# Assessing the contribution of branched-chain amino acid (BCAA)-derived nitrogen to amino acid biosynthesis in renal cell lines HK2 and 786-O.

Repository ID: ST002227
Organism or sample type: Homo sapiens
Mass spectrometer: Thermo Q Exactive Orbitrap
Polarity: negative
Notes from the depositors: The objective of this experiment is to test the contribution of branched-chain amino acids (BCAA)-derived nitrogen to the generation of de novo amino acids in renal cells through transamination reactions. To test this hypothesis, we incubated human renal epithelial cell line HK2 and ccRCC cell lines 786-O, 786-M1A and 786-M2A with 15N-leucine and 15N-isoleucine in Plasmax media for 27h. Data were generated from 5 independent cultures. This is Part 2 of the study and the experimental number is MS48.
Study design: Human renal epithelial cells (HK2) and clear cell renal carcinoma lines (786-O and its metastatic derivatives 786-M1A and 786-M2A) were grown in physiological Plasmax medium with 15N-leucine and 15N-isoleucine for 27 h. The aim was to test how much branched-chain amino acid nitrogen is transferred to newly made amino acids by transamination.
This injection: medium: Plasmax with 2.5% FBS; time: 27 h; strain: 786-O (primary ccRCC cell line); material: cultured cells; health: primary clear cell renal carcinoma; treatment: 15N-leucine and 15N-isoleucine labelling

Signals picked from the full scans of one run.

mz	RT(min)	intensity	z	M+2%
285.799	2.50	7.1e4	-	-
294.764	2.50	6.9e4	-	-
219.166	2.50	6.5e4	-	-
206.046	2.50	5.6e4	-	-
194.868	2.52	4.9e5	-	-
219.164	2.52	1.0e5	-	-
248.079	2.55	2.3e5	2	-
135.970	2.55	2.2e5	-	-
294.178	2.55	1.1e5	-	-
174.059	2.55	9.6e4	1	-
138.019	2.57	7.1e5	-	-
116.928	2.57	6.8e5	-	-
116.934	2.57	5.0e5	-	-
196.866	2.57	4.1e5	-	-
281.248	2.57	3.8e5	-	-
203.868	2.57	1.9e5	-	-
227.201	2.57	1.8e5	-	-
130.931	2.57	1.4e5	-	-
216.830	2.57	1.4e5	-	-
238.108	2.57	8.9e4	-	-
180.046	2.57	8.4e4	-	-
149.060	2.57	7.8e4	-	-
337.905	2.57	7.4e4	-	-
305.175	2.57	5.5e4	-	-
140.071	2.57	5.5e4	-	-
296.762	2.57	5.2e4	-	-
154.087	2.59	6.0e5	-	-
115.040	2.59	4.5e5	-	-
129.019	2.59	2.3e5	-	-
260.128	2.59	1.6e5	-	-
205.866	2.59	1.5e5	-	-
152.986	2.59	1.2e5	-	-
231.080	2.59	8.0e4	-	-
284.267	2.59	7.8e4	-	-
132.929	2.59	7.1e4	-	-
196.024	2.59	6.6e4	-	-
160.043	2.61	5.9e5	-	-
129.092	2.61	4.9e5	-	-
212.834	2.61	4.2e5	-	-
96.960	2.61	2.5e5	-	-
159.065	2.61	2.0e5	-	-
341.280	2.61	1.7e5	-	-
355.135	2.61	1.5e5	-	-
231.019	2.61	1.4e5	-	-
222.043	2.61	1.4e5	-	-
181.017	2.61	1.4e5	-	-
244.170	2.61	1.2e5	-	-
202.108	2.61	7.0e4	-	-
371.058	2.63	7.9e5	1	-
389.105	2.63	6.6e5	-	-
189.076	2.63	6.4e5	-	-
487.195	2.63	6.0e5	-	-
108.978	2.63	5.7e5	-	-
283.007	2.63	5.6e5	-	-
153.071	2.63	5.4e5	-	-
366.165	2.63	5.3e5	-	-
186.112	2.63	4.9e5	-	-
85.029	2.63	4.8e5	-	-
309.100	2.63	4.5e5	-	-
448.363	2.63	4.4e5	-	-
267.064	2.63	4.2e5	-	-
138.086	2.63	4.1e5	-	-
427.138	2.63	3.8e5	-	-
240.103	2.63	3.5e5	-	-
292.139	2.63	3.4e5	-	-
105.955	2.63	3.0e5	-	-
136.070	2.63	3.0e5	-	-
146.028	2.63	2.9e5	-	-
203.049	2.63	2.9e5	-	-
158.082	2.63	2.7e5	-	-
617.156	2.63	2.6e5	-	-
224.022	2.63	2.4e5	-	-
223.074	2.63	2.4e5	-	-
261.133	2.63	2.3e5	-	-
245.056	2.63	2.3e5	-	-
216.966	2.63	2.2e5	-	-
178.050	2.63	2.2e5	-	-
217.107	2.63	2.1e5	-	-
191.027	2.63	1.9e5	-	-
117.055	2.63	1.9e5	-	-
132.867	2.63	1.7e5	-	-
188.092	2.63	1.4e5	-	-
201.076	2.63	1.2e5	-	-
215.092	2.63	1.1e5	-	-
144.066	2.63	1.0e5	-	-
142.050	2.63	6.9e4	-	-
378.138	2.65	7.0e5	-	-
80.965	2.65	5.1e5	-	-
439.999	2.65	5.0e5	-	-
213.052	2.65	4.7e5	-	-
125.900	2.65	4.1e5	-	-
278.030	2.65	4.1e5	-	-
136.991	2.65	3.8e5	-	-
119.976	2.65	3.7e5	-	-
79.956	2.65	3.6e5	-	-
195.047	2.65	3.5e5	-	-
248.956	2.65	3.0e5	-	-
214.009	2.65	2.5e5	-	-
117.996	2.65	2.3e5	-	-
256.049	2.65	2.3e5	-	-
207.086	2.65	2.1e5	-	-
181.069	2.65	2.0e5	-	-
145.050	2.65	1.1e5	-	-
156.066	2.65	9.5e4	-	-
143.034	2.65	9.3e4	-	-
223.108	2.65	7.1e4	-	-
173.081	2.65	6.4e4	-	-
199.060	2.65	6.3e4	-	-
413.159	2.67	6.9e5	1	-
402.192	2.67	4.0e5	1	-
351.029	2.67	2.4e5	-	-
427.030	2.67	2.3e5	-	-
93.045	2.67	1.8e5	-	-
300.013	2.67	1.3e5	-	-
187.060	2.67	1.1e5	-	-
422.102	2.67	1.0e5	-	-
290.160	2.67	9.5e4	-	-
157.050	2.67	8.8e4	-	-
128.941	2.69	2.5e5	-	-
279.026	2.69	1.5e5	-	-
445.990	2.69	1.4e5	-	-
353.101	2.69	1.2e5	-	-
378.240	2.69	8.8e4	-	-
131.034	2.69	5.9e4	-	-
218.968	2.69	5.7e4	-	-
87.008	2.71	5.8e5	-	-
340.005	2.71	1.3e5	-	-
435.023	2.71	9.0e4	-	-
162.022	2.71	7.9e4	-	-
311.027	2.71	7.8e4	-	-
117.928	2.71	6.4e4	-	-
367.996	2.71	6.4e4	-	-
139.022	2.71	6.1e4	-	-
203.055	2.71	5.5e4	-	-
268.059	2.73	3.0e5	-	-
219.185	2.73	8.6e4	-	-
94.992	2.73	6.9e4	-	-
143.915	2.73	6.3e4	-	-
454.316	2.73	5.6e4	-	-
159.029	2.73	5.5e4	-	-
188.935	2.75	4.7e5	-	-
192.087	2.75	1.1e5	-	-
130.938	2.75	9.7e4	-	-
190.931	2.75	8.0e4	-	-
89.024	2.78	3.1e5	-	-
88.040	2.78	1.0e5	-	-
251.033	2.78	6.6e4	-	-
203.868	2.78	5.3e4	-	-
426.285	2.80	1.7e5	1	-
142.917	2.80	1.0e5	-	-
169.026	2.80	6.3e4	-	-
87.008	2.82	6.2e5	-	-
218.071	2.82	8.3e4	-	-
260.992	2.82	6.6e4	-	-
195.032	2.82	6.5e4	-	-
162.076	2.84	6.8e5	1	-
200.002	2.84	5.2e5	1	-
262.066	2.84	1.6e5	-	-
219.100	2.84	1.3e5	-	-
219.087	2.84	7.3e4	-	-
218.094	2.86	2.0e5	-	-
346.048	2.86	1.2e5	-	-
368.030	2.86	1.1e5	-	-
218.088	2.86	9.5e4	-	-
219.166	2.86	8.9e4	-	-
318.028	2.86	8.4e4	-	-
164.002	2.86	8.1e4	-	-
110.024	2.86	6.0e4	-	-
129.092	2.88	4.8e5	-	-
298.029	2.88	2.2e5	-	-
300.026	2.88	2.1e5	-	-
303.080	2.88	1.8e5	-	-
88.040	2.88	1.6e5	-	-
189.033	2.88	1.2e5	-	-
78.919	2.88	1.0e5	-	-
152.002	2.88	8.2e4	-	-
459.195	2.88	8.0e4	-	-
321.080	2.88	6.7e4	-	-
110.975	2.90	7.3e5	-	-
392.068	2.90	5.1e5	1	-
240.084	2.90	4.9e5	1	-
146.082	2.90	2.4e5	-	-
205.831	2.90	2.1e5	-	-
185.012	2.90	2.0e5	-	-
132.012	2.90	8.7e4	-	-
212.023	2.90	7.3e4	-	-
470.044	2.90	6.9e4	-	-
301.071	2.90	6.7e4	-	-
219.139	2.90	6.5e4	-	-
452.012	2.90	6.4e4	-	-
107.934	2.93	3.3e5	-	-
125.900	2.93	2.5e5	-	-
207.829	2.93	1.0e5	-	-
77.006	2.93	5.5e4	-	-
194.905	2.95	6.8e5	-	-
130.050	2.95	3.1e5	-	-
322.076	2.95	2.3e5	-	-
218.111	2.95	1.5e5	-	-
164.035	2.95	1.2e5	-	-
206.103	2.95	1.0e5	-	-
218.117	2.95	8.4e4	-	-
219.185	2.95	8.4e4	-	-
303.049	2.97	1.3e5	-	-
144.030	2.97	6.2e4	-	-
218.139	2.97	5.8e4	-	-
106.980	2.99	2.2e5	-	-
76.970	2.99	2.0e5	-	-
148.061	2.99	1.1e5	-	-
112.040	2.99	7.2e4	-	-
121.029	3.02	7.1e5	-	-
123.902	3.02	6.7e5	-	-
95.980	3.02	2.7e5	-	-
92.021	3.02	8.0e4	-	-
238.038	3.02	5.2e4	-	-
105.936	3.04	6.9e5	-	-
125.900	3.04	2.2e5	-	-
137.000	3.04	2.1e5	-	-
80.917	3.04	1.7e5	-	-
78.919	3.04	1.2e5	-	-
215.128	3.04	6.0e4	-	-
166.017	3.06	3.3e5	-	-
90.971	3.06	2.4e5	-	-
116.035	3.06	1.2e5	-	-
254.881	3.06	1.0e5	-	-
148.007	3.06	7.7e4	-	-
243.080	3.08	2.0e5	1	-
195.905	3.08	1.2e5	1	-
216.984	3.08	8.4e4	-	-
138.019	3.10	6.3e5	-	-
252.883	3.10	1.0e5	-	-
190.071	3.10	9.1e4	-	-
219.185	3.10	8.8e4	-	-
160.849	3.10	5.7e4	-	-
170.996	3.12	3.5e5	-	-
122.975	3.12	3.2e5	-	-
293.134	3.12	6.2e4	-	-
82.954	3.14	7.9e5	-	-
134.047	3.14	1.9e5	-	-
173.045	3.14	1.6e5	-	-
256.919	3.14	1.3e5	-	-
233.923	3.14	7.9e4	-	-
116.928	3.16	5.6e5	-	-
154.947	3.16	4.8e5	-	-
232.924	3.16	4.6e5	-	-
228.931	3.16	3.8e5	-	-
167.931	3.16	2.5e5	-	-
216.087	3.16	1.9e5	-	-
169.928	3.16	8.2e4	-	-
234.921	3.16	5.6e4	-	-
128.035	3.19	5.9e5	-	-
126.905	3.19	2.8e5	-	-
84.951	3.19	2.5e5	-	-
312.913	3.19	8.7e4	-	-
253.031	3.19	7.1e4	-	-
244.905	3.19	5.6e4	-	-
334.895	3.21	2.7e5	-	-
173.957	3.21	2.5e5	-	-
174.954	3.21	1.7e5	-	-
310.901	3.21	7.0e4	-	-
377.982	3.21	5.4e4	-	-
160.061	3.23	5.2e5	1	-
162.959	3.23	3.2e5	-	-
272.882	3.23	1.5e5	-	-
266.062	3.23	6.4e4	-	-
181.050	3.25	1.3e5	-	-
203.067	3.25	9.6e4	-	-
155.946	3.25	5.7e4	-	-
268.923	3.27	7.0e4	-	-
138.019	3.29	6.5e5	-	-
103.999	3.29	4.5e5	-	-
140.968	3.29	3.8e5	-	-
78.919	3.29	9.5e4	-	-
223.133	3.29	9.1e4	-	-
265.147	3.29	8.1e4	-	-
329.101	3.29	7.2e4	-	-
187.041	3.31	3.9e5	-	-
125.900	3.31	2.1e5	-	-
294.903	3.31	1.8e5	-	-
257.997	3.31	1.7e5	-	-
400.867	3.31	1.3e5	-	-
343.071	3.31	8.5e4	-	-
140.986	3.33	1.7e5	-	-
259.995	3.33	1.6e5	-	-
129.019	3.33	1.2e5	-	-
149.986	3.33	6.9e4	-	-
94.992	3.33	6.1e4	-	-
140.968	3.36	5.2e5	-	-
157.962	3.36	2.6e5	-	-
186.045	3.36	1.0e5	-	-
89.027	3.36	8.1e4	-	-
89.015	3.36	5.9e4	-	-
91.028	3.38	7.1e4	-	-
94.029	3.38	6.7e4	-	-
241.067	3.40	3.2e5	-	-
232.961	3.40	9.6e4	-	-
209.041	3.40	7.3e4	-	-
89.027	3.42	7.2e4	-	-
158.952	3.42	5.3e4	-	-
123.902	3.44	6.7e5	-	-
94.993	3.44	5.5e4	-	-
311.091	3.46	7.9e5	1	-
241.940	3.48	4.0e5	-	-
125.900	3.48	2.1e5	-	-
121.065	3.48	5.8e4	-	-
219.142	3.50	5.6e4	-	-
101.980	3.53	9.3e4	-	-
219.163	3.53	8.8e4	-	-
276.021	3.53	6.8e4	-	-
190.108	3.53	5.4e4	-	-
230.100	3.55	1.5e5	-	-
414.171	3.55	5.5e4	-	-
129.019	3.57	1.6e5	-	-
94.993	3.57	5.7e4	-	-
271.114	3.59	1.7e5	-	-
80.965	3.59	1.6e5	-	-
255.082	3.59	6.3e4	-	-
164.092	3.59	5.4e4	-	-
211.056	3.62	6.9e5	1	-
120.066	3.62	2.1e5	-	-
281.098	3.62	9.9e4	-	-
219.184	3.62	8.2e4	-	-
129.019	3.64	1.5e5	-	-
150.920	3.64	9.8e4	-	-
289.034	3.64	6.5e4	-	-
147.962	3.64	6.1e4	-	-
291.049	3.64	5.3e4	-	-
306.057	3.66	2.1e5	1	-
263.124	3.66	2.0e5	1	-
116.035	3.68	6.9e5	1	-
235.953	3.68	6.1e5	-	-
129.092	3.68	4.7e5	-	-
313.930	3.68	3.3e5	-	-
135.066	3.68	3.2e5	-	-
107.934	3.68	3.0e5	-	-
85.029	3.68	2.3e5	-	-
217.835	3.68	1.6e5	-	-
147.045	3.68	1.2e5	-	-
119.035	3.68	7.3e4	-	-
344.145	3.68	5.6e4	-	-
215.103	3.68	5.6e4	-	-
249.048	3.70	2.9e5	1	-
129.032	3.70	2.8e5	-	-
326.120	3.70	1.1e5	-	-
129.038	3.73	2.6e5	-	-
91.040	3.73	1.9e5	-	-
314.929	3.73	6.5e4	-	-
218.010	3.75	5.6e4	-	-
125.900	3.77	2.2e5	-	-
236.952	3.77	6.5e4	-	-
215.837	3.79	3.7e5	-	-
115.003	3.79	2.4e5	-	-
152.002	3.79	1.9e5	-	-
283.077	3.79	8.8e4	-	-
281.005	3.79	7.4e4	-	-
338.036	3.79	6.4e4	-	-
126.905	3.81	6.1e5	-	-
76.970	3.81	2.2e5	-	-
204.063	3.81	6.9e4	-	-
270.750	3.81	6.0e4	-	-
198.023	3.83	1.2e5	-	-
152.986	3.83	5.8e4	-	-
268.078	3.85	7.1e4	-	-
150.017	3.88	2.2e5	-	-
128.039	3.88	6.2e4	-	-
125.900	3.90	2.6e5	-	-
152.035	3.90	2.4e5	-	-
220.766	3.90	7.8e4	-	-
295.973	3.90	6.4e4	-	-
337.905	3.90	5.9e4	-	-
129.032	3.92	6.7e5	1	-
131.084	3.92	4.2e5	-	-
213.012	3.92	3.2e5	-	-
111.020	3.92	2.9e5	-	-
207.953	3.92	1.5e5	-	-
190.009	3.92	9.2e4	-	-
156.007	3.92	6.6e4	-	-
94.993	3.92	6.3e4	-	-
149.986	3.92	6.1e4	-	-
112.017	3.92	5.3e4	-	-
219.207	3.92	5.3e4	-	-
217.082	3.92	5.2e4	-	-
301.999	3.94	2.8e5	-	-
155.009	3.94	2.4e5	-	-
264.160	3.94	6.0e4	-	-
123.970	3.96	3.5e5	-	-
183.974	3.96	3.2e5	-	-
131.009	3.96	9.5e4	-	-
255.981	3.96	7.3e4	-	-
224.022	3.98	5.9e4	-	-
178.815	4.02	2.3e5	-	-
176.817	4.02	1.6e5	-	-
96.984	4.02	6.7e4	-	-
379.977	4.02	5.3e4	-	-
106.980	4.05	5.8e5	-	-
98.024	4.07	2.2e5	-	-
80.965	4.07	1.5e5	-	-
211.133	4.07	7.3e4	-	-
235.082	4.07	7.1e4	-	-
103.015	4.07	6.2e4	-	-
208.028	4.09	2.7e5	1	-
